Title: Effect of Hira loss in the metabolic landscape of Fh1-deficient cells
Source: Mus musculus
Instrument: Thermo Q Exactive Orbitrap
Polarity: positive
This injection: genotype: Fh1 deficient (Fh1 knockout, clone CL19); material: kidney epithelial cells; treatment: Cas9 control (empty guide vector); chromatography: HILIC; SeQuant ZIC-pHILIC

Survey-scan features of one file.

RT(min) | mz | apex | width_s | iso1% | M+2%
5.63 | 758.567 | 2.6e5 | 6 | - | -
5.63 | 252.126 | 2.1e5 | 14 | - | -
5.65 | 88.076 | 1.9e6 | 37 | - | -
5.65 | 167.163 | 1.8e6 | 16 | 9 | -
5.65 | 329.173 | 1.3e6 | 25 | - | -
5.65 | 380.173 | 8.3e5 | 28 | - | -
5.65 | 396.168 | 7.5e5 | 21 | - | -
5.65 | 262.143 | 4.9e5 | 29 | - | -
5.65 | 364.267 | 4.5e5 | 19 | 17 | -
5.65 | 127.133 | 4.4e5 | 15 | - | -
5.65 | 452.136 | 4.3e5 | 22 | - | -
5.65 | 103.125 | 2.4e5 | 9 | - | -
5.65 | 229.126 | 2.2e5 | 15 | - | -
5.65 | 344.170 | 2.1e5 | 8 | - | -
5.67 | 337.224 | 8.8e5 | 22 | - | -
5.67 | 506.205 | 6.0e5 | 23 | - | -
5.67 | 336.147 | 5.5e5 | 27 | - | -
5.67 | 578.273 | 2.2e5 | 20 | - | -
5.67 | 419.184 | 2.2e5 | 16 | - | -
5.69 | 154.086 | 2.3e5 | 6 | - | -
5.70 | 212.081 | 7.3e5 | 22 | - | -
5.70 | 126.142 | 7.2e5 | 7 | - | -
5.70 | 212.117 | 3.4e5 | 42 | - | -
5.70 | 365.252 | 3.3e5 | 15 | - | -
5.72 | 508.346 | 1.8e6 | 19 | 24 | -
5.72 | 454.134 | 3.8e5 | 22 | - | -
5.72 | 145.097 | 2.3e5 | 13 | - | -
5.74 | 212.075 | 3.3e5 | 14 | - | -
5.74 | 421.232 | 2.0e5 | 21 | - | -
5.74 | 117.091 | 2.0e5 | 13 | - | -
5.76 | 102.074 | 7.3e5 | 44 | - | -
5.76 | 147.076 | 2.6e5 | 16 | - | -
5.76 | 258.153 | 2.2e5 | 18 | - | -
5.78 | 384.179 | 7.9e5 | 26 | 11 | -
5.78 | 288.203 | 3.3e5 | 33 | - | -
5.78 | 218.113 | 2.3e5 | 36 | - | -
5.78 | 388.254 | 2.3e5 | 74 | - | -
5.78 | 366.210 | 1.9e5 | 21 | - | -
5.80 | 244.094 | 1.9e6 | 23 | - | -
5.80 | 155.081 | 2.5e5 | 8 | - | -
5.80 | 240.109 | 2.4e5 | 14 | - | -
5.80 | 265.166 | 2.4e5 | 20 | - | -
5.82 | 188.958 | 5.5e5 | 33 | - | -
5.82 | 98.984 | 4.3e5 | 8 | - | -
5.82 | 339.620 | 2.5e5 | 8 | - | -
5.82 | 249.123 | 2.4e5 | 20 | - | -
5.82 | 243.149 | 2.4e5 | 23 | - | -
5.82 | 316.161 | 2.0e5 | 9 | - | -
5.84 | 144.065 | 2.2e5 | 20 | - | -
5.86 | 486.280 | 2.8e5 | 15 | - | -
5.88 | 116.065 | 4.4e5 | 13 | - | -
5.88 | 372.065 | 2.2e5 | 13 | - | -
5.88 | 149.117 | 1.9e5 | 16 | - | -
5.90 | 70.065 | 1.7e6 | 7 | - | -
5.92 | 282.119 | 1.3e6 | 19 | 16 | -
5.92 | 116.065 | 9.4e5 | 14 | - | -
5.92 | 98.983 | 4.6e5 | 28 | - | -
5.92 | 169.097 | 2.8e5 | 14 | - | -
5.92 | 200.173 | 2.5e5 | 30 | - | -
5.92 | 130.050 | 2.2e5 | 12 | - | -
5.92 | 294.133 | 2.2e5 | 9 | - | -
5.94 | 168.113 | 3.2e5 | 74 | - | -
5.94 | 374.062 | 2.5e5 | 15 | - | -
5.96 | 100.112 | 4.1e5 | 106 | - | -
5.96 | 261.159 | 2.9e5 | 19 | - | -
5.96 | 438.378 | 2.1e5 | 30 | - | -
6.00 | 136.087 | 3.1e5 | 22 | - | -
6.00 | 208.108 | 1.9e5 | 16 | - | -
6.02 | 156.102 | 6.5e5 | 21 | - | -
6.02 | 443.074 | 2.4e5 | 9 | - | -
6.02 | 206.140 | 2.1e5 | 50 | - | -
6.02 | 219.019 | 1.9e5 | 14 | - | -
6.04 | 157.097 | 2.2e6 | 23 | - | -
6.04 | 116.066 | 1.9e6 | 13 | - | -
6.04 | 116.067 | 1.7e6 | 12 | - | -
6.04 | 117.068 | 9.7e5 | 19 | - | -
6.04 | 138.066 | 4.4e5 | 84 | - | -
6.04 | 446.065 | 3.5e5 | 19 | - | -
6.04 | 116.062 | 3.2e5 | 18 | - | -
6.04 | 71.069 | 2.8e5 | 19 | - | -
6.04 | 116.079 | 2.7e5 | 18 | - | -
6.06 | 116.074 | 1.8e6 | 13 | - | -
6.06 | 116.076 | 9.5e5 | 15 | - | -
6.06 | 113.090 | 4.7e5 | 143 | - | -
6.06 | 230.140 | 3.7e5 | 160 | - | -
6.08 | 309.147 | 5.6e5 | 23 | - | -
6.08 | 499.284 | 3.1e5 | 19 | - | -
6.09 | 195.123 | 5.0e5 | 91 | - | -
6.09 | 684.201 | 4.7e5 | 153 | - | -
6.09 | 275.258 | 2.3e5 | 27 | - | -
6.11 | 442.071 | 1.1e6 | 20 | - | -
6.11 | 444.068 | 1.0e6 | 19 | 17 | -
6.11 | 231.133 | 6.7e5 | 29 | - | -
6.11 | 354.202 | 2.8e5 | 23 | - | -
6.11 | 482.404 | 2.2e5 | 5 | - | -
6.11 | 240.170 | 2.2e5 | 6 | - | -
6.11 | 759.220 | 2.2e5 | 23 | - | -
6.11 | 300.201 | 2.2e5 | 16 | - | -
6.11 | 386.180 | 2.1e5 | 11 | - | -
6.11 | 118.122 | 2.0e5 | 11 | - | -
